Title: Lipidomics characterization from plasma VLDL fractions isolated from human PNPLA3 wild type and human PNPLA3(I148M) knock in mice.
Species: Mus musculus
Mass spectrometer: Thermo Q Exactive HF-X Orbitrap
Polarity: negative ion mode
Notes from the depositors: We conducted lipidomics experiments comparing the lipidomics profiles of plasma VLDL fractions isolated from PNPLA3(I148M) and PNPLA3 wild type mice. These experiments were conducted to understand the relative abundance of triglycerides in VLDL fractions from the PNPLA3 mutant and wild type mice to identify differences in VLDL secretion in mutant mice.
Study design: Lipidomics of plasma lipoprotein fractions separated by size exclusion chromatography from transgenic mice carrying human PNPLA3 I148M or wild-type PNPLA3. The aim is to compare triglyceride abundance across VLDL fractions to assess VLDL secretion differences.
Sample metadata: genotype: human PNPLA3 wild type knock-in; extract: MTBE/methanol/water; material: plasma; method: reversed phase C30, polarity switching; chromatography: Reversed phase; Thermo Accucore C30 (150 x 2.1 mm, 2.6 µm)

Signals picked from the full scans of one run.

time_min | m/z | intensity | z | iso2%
0.06 | 231.932 | 1.3e7 | - | -
0.06 | 346.872 | 8.4e6 | - | -
0.06 | 348.870 | 5.9e6 | - | -
0.06 | 299.919 | 1.5e6 | - | -
0.06 | 232.931 | 1.2e6 | - | -
0.06 | 257.939 | 1.2e6 | - | -
0.06 | 348.860 | 1.1e6 | - | -
0.06 | 205.840 | 1.1e6 | - | -
0.06 | 207.837 | 1.1e6 | - | -
0.06 | 390.871 | 6.4e5 | - | -
0.06 | 260.916 | 5.5e5 | - | -
0.06 | 212.882 | 4.8e5 | - | -
0.06 | 426.968 | 4.2e5 | - | -
0.06 | 209.834 | 3.9e5 | - | -
0.06 | 242.944 | 3.8e5 | - | -
0.06 | 229.094 | 2.5e5 | - | -
0.06 | 367.907 | 2.4e5 | - | -
0.06 | 328.904 | 2.3e5 | - | -
0.09 | 235.926 | 1.7e7 | 1 | 2
0.09 | 225.897 | 4.5e6 | - | -
0.09 | 215.868 | 2.8e6 | - | -
0.09 | 217.865 | 1.8e6 | - | -
0.09 | 207.931 | 1.5e6 | - | -
0.09 | 227.894 | 1.4e6 | - | -
0.09 | 303.914 | 9.1e5 | - | -
0.09 | 293.885 | 7.5e5 | - | -
0.09 | 283.856 | 5.1e5 | - | -
0.09 | 317.966 | 5.0e5 | - | -
0.09 | 209.927 | 3.5e5 | - | -
0.09 | 241.946 | 3.4e5 | - | -
0.09 | 247.983 | 2.8e5 | - | -
0.10 | 249.045 | 4.9e5 | - | -
0.22 | 248.954 | 2.3e5 | - | -
0.25 | 248.898 | 4.1e5 | - | -
0.28 | 248.905 | 3.4e5 | - | -
0.30 | 229.044 | 2.8e6 | - | -
0.31 | 249.049 | 3.9e5 | - | -
0.36 | 235.926 | 7.8e6 | 1 | 2
0.36 | 231.932 | 3.6e6 | - | -
0.36 | 225.897 | 9.1e5 | - | -
